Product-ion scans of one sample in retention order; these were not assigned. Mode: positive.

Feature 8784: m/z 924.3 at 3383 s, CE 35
**above 10% of base peak** 341.0,355.0,429.0,668.5,669.4,888.1,888.8,907.2
**below 10%** 281.2,325.0,370.7,399.4,502.7,594.2,635.1,645.5,667.3,687.0,821.0,860.1,865.7,878.2

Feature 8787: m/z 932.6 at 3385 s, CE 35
**above 10% of base peak** 311.3,337.3,573.5,591.4,735.1,847.3,871.4,914.7
**below 10%** 389.4,555.5,617.3,654.2,655.2,660.6,669.8,717.3,735.7,740.6,869.5,874.7,886.7,915.3

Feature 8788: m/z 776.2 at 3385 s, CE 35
**above 10% of base peak** 267.0,281.2,341.1,355.1,371.0,429.1,445.1,502.9,518.6,739.6,740.2,740.8
**below 10%** 223.0,251.0,297.2,298.7,388.6,444.3,456.3,675.5,757.4,758.5

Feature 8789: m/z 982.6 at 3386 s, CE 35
**above 10% of base peak** 331.3,337.2,515.7,534.3,592.8,598.9,607.6,618.7,639.1,641.5,667.6,758.3,785.0,798.3,814.8,836.5,850.8,897.6,922.1,925.3,963.9,967.8

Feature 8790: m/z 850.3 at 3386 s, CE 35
**above 10% of base peak** 267.0,281.1,355.0,371.0,429.1,445.0,502.8,576.3,813.7,814.4,833.0
**below 10%** 250.9,297.0,325.2,341.2,381.7,592.7,643.9,789.6,803.9,831.8,833.6

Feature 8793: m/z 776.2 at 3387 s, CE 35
**above 10% of base peak** 249.2,267.1,281.1,297.0,325.2,341.0,355.1,371.0,429.0,444.9,502.8,503.6,519.3,740.2,740.8
**below 10%** 268.9,518.7,717.1,728.9,758.0,758.8,759.4

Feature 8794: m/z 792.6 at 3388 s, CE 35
**above 10% of base peak** 267.0,281.1,282.2,283.2,341.1,355.1,357.1,370.9,371.9,373.0,429.1,430.0,431.0,446.2,481.5,503.1,505.0,521.0,535.2,613.5,681.5,742.2

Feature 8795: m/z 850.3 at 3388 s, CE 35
**above 10% of base peak** 267.1,281.2,341.1,355.1,371.0,429.2,444.9,503.0,576.6,814.4
**below 10%** 251.2,297.1,325.1,619.2,785.7,787.0,798.1,803.7,813.7,831.5,833.0,833.7

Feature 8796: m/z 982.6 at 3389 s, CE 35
**above 10% of base peak** 337.2,489.6,501.3,506.3,516.5,593.4,623.3,641.4,649.3,699.6,701.5,713.3,741.0,767.7,785.3,818.3,933.1,936.3,937.8,946.7,963.7,964.7

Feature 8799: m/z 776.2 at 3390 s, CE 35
**above 10% of base peak** 281.1,297.0,325.0,341.0,355.1,371.0,429.0,445.0,456.5,503.0,518.8,740.5,757.5
**below 10%** 223.0,248.9,251.1,267.1,298.8,523.0,724.1,739.5,759.4

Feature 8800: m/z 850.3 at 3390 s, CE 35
**above 10% of base peak** 267.1,281.1,341.1,355.2,371.0,429.0,444.9,502.9,576.3,814.4
**below 10%** 249.1,251.0,265.2,284.9,325.1,518.6,595.4,632.8,789.4,830.8,832.2,833.4

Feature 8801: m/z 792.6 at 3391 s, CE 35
**above 10% of base peak** 281.2,282.2,283.2,297.2,341.1,343.2,355.1,357.2,371.1,372.3,429.0,431.0,446.0,447.1,481.5,502.9,504.0,504.9,535.4,613.6,681.6,742.8

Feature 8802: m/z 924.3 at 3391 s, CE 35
**above 10% of base peak** 341.0,355.2,370.9,429.0,445.0,888.3,906.8,907.4
**below 10%** 281.1,325.1,359.1,431.5,502.9,518.8,618.0,645.3,669.3,838.8,856.5,874.2,905.3,905.9

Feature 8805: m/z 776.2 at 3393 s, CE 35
**above 10% of base peak** 249.1,251.1,267.1,281.1,296.9,325.1,341.2,355.2,371.1,415.1,428.9,444.9,503.0,518.7,739.9,740.6,757.7
**below 10%** 381.4,455.4,687.7,724.7,760.3

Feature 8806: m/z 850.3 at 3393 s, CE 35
**above 10% of base peak** 267.1,281.1,325.1,341.1,355.2,370.9,428.9,444.9,502.7,813.9,814.6
**below 10%** 249.1,250.9,296.9,518.8,576.3,592.3,790.0,803.7,813.1,831.5,832.7

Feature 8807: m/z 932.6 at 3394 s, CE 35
**above 10% of base peak** 311.3,409.3,573.6,574.4,591.2,592.2,637.2,653.5,654.3,695.8,700.5,747.4,842.2,865.8,869.5,875.7,876.8,886.8,898.3,902.6,915.5,917.0

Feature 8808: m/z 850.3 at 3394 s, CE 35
**above 10% of base peak** 281.1,325.0,341.1,342.1,355.1,356.2,370.9,372.0,444.9,446.0,503.0,504.2,577.3,639.4,659.5,801.2,814.7,815.6,832.5,834.7
**below 10%** 430.1,804.4

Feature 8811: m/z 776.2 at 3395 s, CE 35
**above 10% of base peak** 249.1,251.1,267.1,281.1,341.1,355.0,371.0,429.0,444.9,502.8,518.5,519.4,739.9,740.7,758.2
**below 10%** 265.1,297.0,298.8,325.2,501.4,717.6,757.3

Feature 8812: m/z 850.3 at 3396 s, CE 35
**above 10% of base peak** 251.0,267.1,281.2,341.0,355.2,371.0,429.1,444.8,502.9,813.7,814.5,831.4,833.6
**below 10%** 269.1,296.8,298.9,325.1,518.5,519.2,576.3,595.2,661.7

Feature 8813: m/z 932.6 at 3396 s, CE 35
**above 10% of base peak** 311.3,488.5,549.5,563.9,573.6,574.3,591.5,592.5,639.3,654.3,663.2,682.6,732.9,753.3,786.3,840.5,865.6,869.7,873.5,886.8,901.8,914.8

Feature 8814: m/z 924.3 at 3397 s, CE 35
**above 10% of base peak** 281.1,340.9,355.1,371.0,429.0,444.7,668.0,888.0,888.6,907.2
**below 10%** 267.2,431.1,505.3,580.3,653.6,666.9,669.3,837.6,849.7,863.6,890.7,905.7

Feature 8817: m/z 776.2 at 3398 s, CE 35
**above 10% of base peak** 265.1,281.1,297.1,341.1,355.1,371.0,429.1,445.0,502.9,518.7,740.2,740.9,757.5
**below 10%** 249.2,251.1,267.2,388.7,428.3,455.6,674.4,724.6,758.3

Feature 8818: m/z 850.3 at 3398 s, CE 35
**above 10% of base peak** 267.2,281.0,297.1,325.1,341.1,355.1,371.0,429.0,445.0,503.1,518.8,577.0,813.8,814.7,833.3
**below 10%** 251.0,265.2,388.8,595.3,661.4,789.3,803.6

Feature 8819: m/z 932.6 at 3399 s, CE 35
**above 10% of base peak** 491.5,493.5,501.3,573.6,574.6,591.4,592.6,621.2,654.4,668.4,682.1,687.7,751.6,757.9,761.9,839.7,857.7,869.3,883.6,887.5,897.5,915.7

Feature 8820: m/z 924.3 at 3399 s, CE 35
**above 10% of base peak** 341.2,355.0,370.8,429.0,444.9,888.3,889.0,906.8,907.5
**below 10%** 281.3,325.2,417.2,444.3,489.4,568.6,650.5,666.5,668.9,873.8,877.5,887.0,905.7

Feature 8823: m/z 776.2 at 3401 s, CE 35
**above 10% of base peak** 267.1,281.1,297.1,341.1,355.1,371.0,428.9,444.9,502.9,518.8,739.9,740.5,757.6,758.7
**below 10%** 251.0,265.1,298.5,325.0,439.5,603.6,717.7,729.9

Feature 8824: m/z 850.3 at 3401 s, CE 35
**above 10% of base peak** 267.0,281.2,341.2,355.1,371.1,429.0,444.9,502.7,813.9,814.7,833.5
**below 10%** 251.0,325.0,327.2,519.0,543.6,576.5,593.3,664.2,786.6,819.1,832.7

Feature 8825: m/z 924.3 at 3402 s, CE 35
**above 10% of base peak** 325.1,341.2,355.2,429.0,667.8,888.4,907.3
**below 10%** 281.2,356.3,370.9,445.1,503.0,562.8,577.7,581.2,728.8,733.7,754.0,856.4,874.1,881.8,889.3

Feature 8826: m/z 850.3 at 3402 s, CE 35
**above 10% of base peak** 281.1,282.2,325.1,341.1,355.1,356.2,371.1,428.9,430.2,445.1,446.0,503.9,577.2,814.7,815.5,832.2
**below 10%** 266.9,470.1,503.0,595.8,798.4,816.1

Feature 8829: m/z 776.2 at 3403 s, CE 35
**above 10% of base peak** 249.1,250.9,267.1,281.1,296.8,341.1,355.1,371.1,429.0,445.1,502.9,518.8,740.5,757.4
**below 10%** 325.2,388.7,427.4,455.3,456.2,726.4,739.0,758.7

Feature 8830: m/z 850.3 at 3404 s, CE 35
**above 10% of base peak** 267.2,281.0,325.1,341.0,355.1,371.0,429.1,445.0,502.8,576.8,813.6,814.2,814.9
**below 10%** 251.2,265.1,388.8,518.7,575.5,595.4,761.4,831.8,833.4

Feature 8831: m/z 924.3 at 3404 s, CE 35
**above 10% of base peak** 281.1,341.0,355.1,371.2,429.0,444.5,652.6,849.6,874.3,887.9,888.7,907.2
**below 10%** 305.8,462.5,598.8,668.3,735.8,793.6,804.0,877.9,887.2,905.9

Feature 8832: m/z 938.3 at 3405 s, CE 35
**above 10% of base peak** 657.4,658.5,683.3,684.4
**below 10%** 325.1,341.1,355.2,371.0,405.3,429.0,495.4,521.4,775.5,776.6

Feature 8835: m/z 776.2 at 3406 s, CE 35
**above 10% of base peak** 267.2,281.1,297.0,341.1,355.1,371.0,429.0,445.0,502.9,518.9,740.2,741.1
**below 10%** 249.2,251.0,265.2,325.1,441.5,585.7,724.8,729.8,757.5,758.8

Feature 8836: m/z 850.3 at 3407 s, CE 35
**above 10% of base peak** 267.1,281.1,341.0,355.1,371.0,429.1,444.9,503.0,814.0,814.6,833.5
**below 10%** 251.0,265.1,415.2,502.4,519.1,545.3,546.5,547.5,576.7,782.3,806.5

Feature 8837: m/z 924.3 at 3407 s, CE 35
**above 10% of base peak** 325.3,341.1,355.1,370.9,429.0,668.1,887.8,888.6,905.8,907.4
**below 10%** 281.1,313.5,403.5,444.7,502.8,581.3,642.5,644.3,870.3,871.8,889.5,906.6

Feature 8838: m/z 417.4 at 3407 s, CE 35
**above 10% of base peak** 244.0,342.9,370.9,371.9,372.9,376.0,376.9,394.2,396.4,398.8,399.7,408.0
**below 10%** 286.3,288.7,337.2,343.9,373.8,380.7,389.0,389.8,395.5,408.9

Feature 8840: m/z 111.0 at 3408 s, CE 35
**above 10% of base peak** 89.4,90.6,91.6,99.5
**below 10%** 98.4,100.4,111.1

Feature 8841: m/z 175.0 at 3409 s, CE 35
**above 10% of base peak** 133.9

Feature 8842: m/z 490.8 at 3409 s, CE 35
**above 10% of base peak** 449.8,467.4

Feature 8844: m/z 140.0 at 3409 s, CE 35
**above 10% of base peak** 98.9
**below 10%** 95.9

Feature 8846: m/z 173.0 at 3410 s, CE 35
**above 10% of base peak** 131.0,132.0
**below 10%** 133.0,152.6

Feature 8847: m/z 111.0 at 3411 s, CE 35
**above 10% of base peak** 90.4,99.3
**below 10%** 110.9

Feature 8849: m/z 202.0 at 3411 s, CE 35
**above 10% of base peak** 160.9
**below 10%** 130.1,179.0

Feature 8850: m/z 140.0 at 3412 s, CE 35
**above 10% of base peak** 96.0,98.9
**below 10%** 98.1

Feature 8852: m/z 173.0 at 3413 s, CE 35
**above 10% of base peak** 131.1,131.9
**below 10%** 133.0

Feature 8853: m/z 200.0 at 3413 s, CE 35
**above 10% of base peak** 158.9
**below 10%** 176.8

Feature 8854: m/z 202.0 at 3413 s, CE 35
**above 10% of base peak** 160.9
**below 10%** 130.0,178.9,184.1

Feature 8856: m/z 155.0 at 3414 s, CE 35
**above 10% of base peak** 114.0
**below 10%** 97.0,111.0

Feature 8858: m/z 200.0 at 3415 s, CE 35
**above 10% of base peak** 158.1,159.0
**below 10%** 159.9,176.9

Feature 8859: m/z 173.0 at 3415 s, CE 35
**above 10% of base peak** 132.0

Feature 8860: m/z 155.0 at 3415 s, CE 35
**above 10% of base peak** 114.1
**below 10%** 97.0,110.9

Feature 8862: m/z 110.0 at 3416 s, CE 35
**above 10% of base peak** 89.6,98.4

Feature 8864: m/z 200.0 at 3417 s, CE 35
**above 10% of base peak** 158.2,159.0
**below 10%** 159.9,176.9

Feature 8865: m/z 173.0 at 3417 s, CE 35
**above 10% of base peak** 131.9

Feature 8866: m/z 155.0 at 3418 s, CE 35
**above 10% of base peak** 113.9
**below 10%** 97.0,111.0

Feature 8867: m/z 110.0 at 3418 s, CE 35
**above 10% of base peak** 89.6,98.4

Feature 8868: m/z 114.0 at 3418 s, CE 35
**above 10% of base peak** 73.0,92.7,93.6,96.9,102.4
**below 10%** 72.0,84.0,86.0,91.1,96.3,101.7,103.1,105.1,107.8,111.0

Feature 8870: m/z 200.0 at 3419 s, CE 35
**above 10% of base peak** 158.0,159.0
**below 10%** 155.1,160.0,176.9

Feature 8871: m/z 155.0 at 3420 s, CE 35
**above 10% of base peak** 114.0
**below 10%** 96.9,111.0

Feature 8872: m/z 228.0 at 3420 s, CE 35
**above 10% of base peak** 187.0

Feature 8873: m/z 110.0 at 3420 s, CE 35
**above 10% of base peak** 89.6,98.4

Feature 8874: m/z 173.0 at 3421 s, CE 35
**above 10% of base peak** 131.9

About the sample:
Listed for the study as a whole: Physcomitrium patens, blank sample
Mass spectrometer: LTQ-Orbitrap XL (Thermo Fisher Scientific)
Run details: tissue: gametophore; treatment: 14C treatment; strain: Gransden
Title: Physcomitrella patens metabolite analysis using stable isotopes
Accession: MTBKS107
